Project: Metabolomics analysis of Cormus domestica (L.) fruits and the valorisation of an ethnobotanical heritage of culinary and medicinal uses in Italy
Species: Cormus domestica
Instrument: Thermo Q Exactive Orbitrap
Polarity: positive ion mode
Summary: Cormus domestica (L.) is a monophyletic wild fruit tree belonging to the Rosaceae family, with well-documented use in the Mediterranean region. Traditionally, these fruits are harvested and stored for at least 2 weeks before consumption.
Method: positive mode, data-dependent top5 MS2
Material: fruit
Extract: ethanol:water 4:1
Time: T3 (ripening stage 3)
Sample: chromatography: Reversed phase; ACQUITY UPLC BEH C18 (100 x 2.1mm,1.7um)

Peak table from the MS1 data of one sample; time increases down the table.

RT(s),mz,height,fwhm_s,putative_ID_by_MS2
358,329.1569,8.0e6,4,
361,171.1490,6.5e6,4,
362,501.1001,1.9e7,4,
362,479.1182,1.3e7,4,Isorhamnetin-3-O-glucoside; C22H22O12 [M+H]+
364,405.8067,1.4e7,3,
364,416.7975,1.0e7,3,
366,331.1728,4.7e7,4,
366,237.1097,3.4e7,3,
366,123.0803,3.3e7,3,C8H11O+
366,625.1761,1.6e7,5,C28H33O16+
366,647.1578,1.2e7,6,
366,215.1277,1.2e7,4,C11H19O4+
366,181.1221,7.1e6,3,
366,329.1569,6.7e6,4,
367,145.0494,8.2e6,22,
368,419.1885,1.9e7,4,
368,253.1045,8.0e6,4,
372,235.1303,1.0e7,3,
374,211.0938,7.0e6,7,
375,463.3251,8.0e6,3,
377,355.1727,2.6e7,4,C16H28NaO7+
377,153.1273,1.5e7,3,
377,462.3486,1.3e7,4,
377,473.3396,1.0e7,3,
377,396.8013,7.4e6,3,
379,340.2595,9.0e8,4,
379,701.4941,1.7e8,4,
379,679.5120,1.7e8,4,
379,351.2507,1.2e8,4,
379,359.2326,2.7e7,4,
379,367.2187,1.1e7,4,
379,371.2157,9.6e6,4,
380,362.2411,2.7e7,5,
381,145.0494,8.2e6,94,
383,116.9858,2.5e7,15,
383,295.1515,7.3e6,4,
386,116.9858,2.6e7,6,
388,518.8906,6.7e6,4,
389,123.0803,7.7e6,5,C8H11O+
389,453.3432,6.8e6,4,
392,116.9858,2.5e7,6,
394,323.1464,6.7e6,4,
395,169.1198,1.9e8,3,
395,111.1168,6.0e7,4,C8H15+
395,129.1273,3.7e7,4,C8H17O+
395,231.0902,1.3e7,3,
395,255.0567,9.7e6,3,
395,263.1165,8.0e6,3,
395,247.0625,6.9e6,3,
397,396.8016,1.1e9,3,
397,407.7928,1.6e8,4,
397,814.5779,1.5e8,4,
397,792.5957,1.0e8,3,
397,418.7831,3.8e7,5,
397,415.7746,3.4e7,4,
397,427.7580,1.2e7,4,
397,423.7606,1.1e7,4,
397,424.7615,6.9e6,4,
397,428.7564,6.4e6,4,
402,116.9858,2.7e7,8,
407,207.1353,7.4e6,3,
411,453.3436,4.4e8,4,
411,464.3347,9.8e7,4,
411,475.3252,3.8e7,6,
411,472.3166,2.1e7,4,
411,905.6789,1.9e7,3,
411,480.3025,7.0e6,3,
411,927.6611,6.6e7,4,
411,484.2997,6.9e6,3,
420,116.9858,3.0e7,10,
422,318.2790,1.8e7,6,C21H36NO+
423,227.1252,2.9e8,4,
423,205.1435,5.8e7,4,
423,509.8857,4.6e7,3,
423,87.0440,2.8e7,4,
423,531.8674,2.5e7,5,
423,520.8764,1.7e7,4,
423,222.1699,1.4e7,4,
423,250.2011,8.5e6,4,
425,283.1878,6.4e6,4,
433,116.9858,3.0e7,6,
433,318.2790,1.0e7,4,C21H36NO+
434,225.1095,1.2e7,4,
441,320.2946,8.9e6,6,
442,318.2790,1.2e7,3,C21H36NO+
447,213.1460,4.6e7,3,
447,191.1640,6.8e6,3,C10H23O3+
450,320.2946,7.9e6,3,
454,245.0784,3.8e7,4,
454,177.0545,1.4e7,4,
454,149.0232,1.3e7,4,
454,223.0963,9.7e6,4,
455,318.2790,1.3e7,4,C21H36NO+
459,320.2947,8.6e6,4,
463,237.1460,1.5e7,3,
463,158.1538,3.8e7,4,
463,180.1357,1.5e7,3,
464,116.9858,3.5e7,20,
469,320.2947,1.1e7,3,
469,277.1773,6.7e6,5,
472,318.2791,1.7e7,3,C21H36NO+
475,346.3102,6.3e6,9,
476,145.0494,6.4e6,32,
478,116.9858,3.8e7,12,
479,320.2947,1.4e7,3,
483,172.1694,1.2e7,4,C10H22NO+
485,239.1251,6.5e6,4,
487,183.0804,2.0e7,4,
491,318.2792,2.3e7,3,C21H36NO+
493,271.1878,6.7e6,5,
495,255.1564,6.8e6,4,
496,116.9858,4.0e7,6,
497,317.1358,9.4e6,4,
498,320.2947,1.8e7,4,C21H38NO+
498,353.2296,6.7e6,5,
504,249.1825,2.9e7,3,
504,227.2004,1.9e7,3,
504,255.1564,6.5e6,4,
506,118.9789,6.6e6,202,
506,320.2947,1.8e7,4,
507,249.1460,7.8e6,4,
508,116.9858,4.1e7,12,
511,253.1409,9.9e6,3,C12H22NaO4+
512,164.9844,1.3e7,244,
514,116.9858,4.2e7,7,
514,245.1147,7.4e6,4,
520,239.1617,4.4e7,4,
523,214.2528,5.1e7,3,
525,346.3103,7.6e6,3,
527,437.1936,1.4e8,4,
527,415.2116,4.7e7,4,
527,432.2381,3.8e7,4,
527,149.0960,2.8e7,4,
527,453.1671,1.8e7,5,
527,851.3972,1.2e7,3,
527,474.2847,8.0e6,4,
527,460.2690,7.2e6,4,C26H38NO6+
528,200.2372,3.8e7,4,C13H30N+
530,230.2477,4.3e8,3,
530,116.9858,4.6e7,10,
530,459.4880,1.8e7,3,
530,252.2295,6.8e6,4,
532,320.2947,2.6e7,4,C21H38NO+
535,279.1929,1.0e7,4,
536,74.0963,6.5e6,114,
537,249.1823,7.9e6,3,
537,299.1616,7.0e6,4,
538,134.9963,7.0e6,136,
539,346.3102,8.8e6,3,C23H40NO+
540,437.1932,1.9e7,3,
540,359.2401,6.9e6,3,
541,335.2190,2.2e7,3,
542,320.2945,1.4e7,4,C21H38NO+
542,249.1822,8.5e6,4,
543,304.2997,1.9e9,4,C21H38N [M]+
543,91.0542,1.2e7,3,
546,511.3392,2.7e7,4,
546,489.3571,8.2e6,3,
546,471.3465,6.4e6,3,
548,116.9858,4.8e7,4,
549,235.1692,2.0e7,3,C15H23O2+
550,348.3258,7.6e6,3,C23H42NO+
551,299.1617,9.3e6,3,
551,277.1797,8.8e6,3,
552,511.3391,9.7e6,3,
555,323.2216,1.1e7,4,C19H31O4+
555,365.2773,7.4e6,3,C19H38N2O3 [M+Na]+
555,306.2790,7.2e6,3,C20H36NO+
555,343.2954,7.1e6,3,Lauramidopropyl betaine; C19H38N2O3 [M+H]+
556,345.2035,1.5e7,4,
557,511.3392,8.7e6,3,
558,335.2193,5.1e7,4,
558,295.2267,1.0e7,3,
558,330.2637,8.9e6,4,C18H36NO4+
558,227.1639,8.1e6,4,
561,116.9858,4.8e7,3,
561,365.1357,1.5e7,5,
563,242.2840,2.1e7,4,C16H36N+
563,289.1773,1.8e7,3,
563,249.1848,1.6e7,3,
566,116.9858,5.1e7,7,
566,301.1410,1.8e8,4,
566,228.2684,1.6e7,3,C15H34N+
566,348.3258,1.1e7,4,
566,163.0388,7.2e6,4,
567,279.1592,7.1e7,4,
567,149.0232,2.9e7,4,
567,291.2293,2.1e7,3,
567,269.2473,1.1e7,3,C17H33O2+
568,258.2791,3.2e8,3,
568,345.2034,1.5e7,3,
568,515.5507,1.1e7,3,
568,305.2109,7.6e6,3,C19H29O3+
569,335.1251,9.1e6,4,
570,289.1538,2.1e7,4,
570,267.1718,1.6e7,3,
570,316.2845,2.0e7,4,
571,301.1410,2.9e8,4,
571,279.1592,1.2e8,4,
571,149.0232,6.6e7,4,
571,205.0858,2.2e7,4,
571,163.0388,1.8e7,4,
571,579.2925,1.7e7,5,
571,181.0493,1.6e7,4,
571,281.1722,9.2e6,4,
571,317.1148,6.8e6,4,
573,273.1824,1.3e7,3,
573,251.2004,6.4e6,3,Sclareolide; C16H26O2 [M+H]+
575,332.3310,7.8e8,3,C23H42N [M]+
576,116.9858,5.4e7,9,
576,383.2037,2.2e7,3,
576,295.1668,1.2e7,3,
576,140.9523,9.5e6,200,
577,200.2007,7.9e6,3,
578,293.2086,7.3e6,4,
582,318.3003,2.7e7,3,
582,340.2821,7.8e6,3,
583,321.2399,9.6e6,4,
584,326.3782,6.6e7,3,C22H48N+
585,315.1929,8.4e6,4,
585,134.9963,7.4e6,54,
586,295.1881,5.4e7,3,
586,273.2060,2.4e7,3,C15H29O4+
586,317.2088,1.0e8,3,
586,295.2268,7.2e7,3,C18H31O3+
586,277.2161,1.7e7,3,
586,269.2087,8.9e6,4,
586,102.1276,7.3e6,173,C6H16N+
588,284.3312,8.4e7,4,C19H42N+
589,309.2036,5.5e7,3,
589,199.1691,9.0e6,3,C12H23O2+
590,226.2164,2.9e7,3,C14H28NO+
590,248.1984,2.7e7,3,
590,319.2244,6.0e7,4,
590,279.2319,4.1e7,3,C18H31O2+
594,425.2144,2.5e7,3,
594,361.2350,1.1e8,3,
594,356.2794,1.8e7,3,
594,286.3104,1.6e7,4,
594,227.1275,8.3e6,3,C12H19O4+
595,400.3056,3.9e7,2,
596,405.2612,2.8e8,3,
596,444.3318,7.6e7,4,
596,383.2790,2.3e7,3,
597,493.3136,4.8e8,4,
597,449.2874,3.9e8,3,
597,427.3052,3.8e7,3,
597,255.1427,7.9e6,3,
597,537.3401,3.7e8,3,
597,532.3843,1.9e8,3,
597,488.3580,1.1e8,4,
597,515.3576,5.0e7,4,
597,471.3314,4.3e7,3,
597,277.1558,8.5e6,3,
597,597.3394,7.2e6,3,
598,581.3662,2.9e8,3,C30H54NaO9+
598,625.3922,2.4e8,4,C32H58NaO10+
598,576.4105,1.7e8,3,
598,620.4365,1.2e8,4,C32H62NO10+
598,559.3837,4.6e7,3,
598,603.4098,4.3e7,3,
598,329.2085,1.8e7,3,
598,299.1690,1.0e7,3,
598,321.1820,1.0e7,3,
598,360.3622,7.5e6,4,
599,669.4182,1.7e8,3,C34H62NaO11+
599,713.4444,1.2e8,3,
599,664.4627,9.1e7,3,C34H66NO11+
599,757.4705,6.9e7,4,
599,708.4889,6.8e7,3,
599,752.5151,3.9e7,4,
599,647.4359,3.4e7,3,
599,691.4623,2.5e7,3,
599,368.2166,1.6e7,4,
599,735.4886,1.5e7,3,
599,343.1951,8.5e6,3,
599,779.5146,8.4e6,3,
599,365.2083,6.6e6,3,
600,412.2430,5.5e7,3,
600,434.2560,5.0e7,3,
600,390.2298,4.4e7,4,
600,801.4966,3.5e7,3,
600,456.2691,3.4e7,4,
600,431.7784,3.0e7,4,
600,409.7653,2.5e7,4,
600,478.2822,2.1e7,4,
600,796.5412,2.0e7,3,C40H78NO14+
600,845.5226,1.6e7,3,
600,387.7521,1.1e7,3,
600,840.5671,9.0e6,3,
600,889.5489,6.4e6,3,
600,453.7914,2.4e7,4,
600,475.8045,1.6e7,4,
600,500.2953,9.4e6,3,
600,497.8177,7.9e6,3,
602,495.3438,9.7e6,3,
603,149.0120,6.5e7,138,
603,116.9858,5.6e7,27,
607,333.2762,1.7e7,4,
610,495.3443,3.0e7,4,
610,331.2242,6.3e6,5,
612,228.2322,1.3e8,3,
612,250.2141,1.1e8,3,
615,300.2299,9.4e7,5,
615,278.2479,4.3e7,5,C18H32NO+
616,388.3935,2.5e7,3,
616,363.2867,7.3e6,3,
616,149.0120,6.7e7,17,
616,477.3336,1.8e7,4,
616,365.2660,8.8e6,7,
617,341.2661,8.1e6,5,
618,429.3185,1.2e7,5,
618,385.2922,1.0e7,4,
619,473.3447,7.9e6,5,
620,276.2298,5.3e8,3,
620,254.2478,4.6e8,3,C16H32NO+
620,338.2001,1.6e7,3,
620,529.4702,1.3e7,2,
620,104.1069,2.9e7,3,C5H14NO+
620,520.3397,1.3e7,2,LPC 18:2; C26H50NO7P [M+H]+
620,542.3216,9.0e6,2,
621,478.2927,8.7e6,2,
622,242.2478,3.7e7,3,
622,264.2298,3.3e7,3,
622,333.2399,1.4e7,7,
623,149.0120,7.3e7,13,
623,367.2817,8.2e6,5,
623,425.2871,6.8e6,2,
624,116.9858,6.0e7,22,
624,297.2400,1.8e7,3,
624,335.2555,1.4e7,4,
625,87.0804,2.2e7,19,C5H11O+
625,341.2661,1.1e7,3,
625,385.2921,7.5e6,3,
626,90.9765,1.2e7,29,
627,264.2297,1.6e7,2,
627,242.2477,1.6e7,3,
627,102.1276,9.0e6,29,C6H16N+
628,337.2347,1.6e7,6,
628,302.2453,9.0e8,3,
628,280.2635,6.0e8,3,C18H34NO+
628,263.2369,2.9e7,3,C18H31O+
628,364.2156,2.1e7,3,
628,325.3210,1.4e7,3,
628,370.2325,1.1e7,2,
628,581.5014,1.1e7,2,
628,318.2192,9.6e6,4,
629,311.2554,1.2e7,6,
630,399.3078,2.5e7,6,
630,355.2816,2.4e7,5,
631,104.1069,5.3e7,3,C5H14NO+
631,496.3395,2.7e7,3,LPC 16:0; C24H50NO7P [M+H]+
631,443.3340,2.0e7,6,
631,518.3214,1.9e7,2,LPC 16:0; C24H50NO7P [M+Na]+
631,487.3601,1.2e7,6,
631,531.3862,7.4e6,6,
632,454.2925,1.4e7,3,LPE 16:0; C21H44NO7P [M+H]+
632,377.2659,8.6e6,3,
632,290.2455,8.9e7,3,
632,268.2636,6.8e7,3,C17H34NO+
632,337.2711,9.0e6,3,
635,375.3231,9.0e6,3,
636,104.1069,2.6e7,3,
636,377.2660,2.1e7,3,
636,522.3551,8.5e6,3,LPC 18:1; C26H52NO7P [M+H]+
637,328.2608,9.0e6,4,
638,439.3566,8.9e6,4,
639,278.2454,3.5e8,3,
639,256.2634,3.1e8,3,Palmitamide; C16H33NO [M+H]+
639,340.2157,8.2e6,5,
640,90.9765,1.5e7,14,
640,335.2554,1.2e7,3,
640,116.9858,6.3e7,14,
641,353.2661,2.6e7,3,
642,369.2971,1.2e7,4,
642,413.3234,9.6e6,6,
642,457.3495,9.2e6,6,
643,320.2346,1.3e7,5,
644,304.2609,2.6e9,3,
644,282.2790,2.2e9,3,
644,563.5507,2.0e8,2,C36H71N2O2+
644,585.5326,1.4e8,3,C36H70N2NaO2+
644,366.2312,3.9e7,4,
644,372.2481,2.8e7,3,
644,327.3365,2.0e7,4,
644,265.2524,1.7e7,3,C18H33O+
644,390.1976,1.1e7,3,
645,353.2661,5.8e7,2,
646,292.2610,4.0e7,3,
646,270.2791,3.8e7,3,
646,87.0804,3.7e7,6,C5H11O+
648,149.0120,7.5e7,6,
648,249.1847,6.8e6,3,C16H25O2+
649,379.2818,5.1e7,3,
649,330.2765,1.6e7,3,
652,149.0120,7.7e7,5,
652,116.9858,6.6e7,5,
653,318.2766,1.7e7,3,
653,296.2947,8.0e6,3,C19H38NO+
655,90.9765,1.8e7,17,
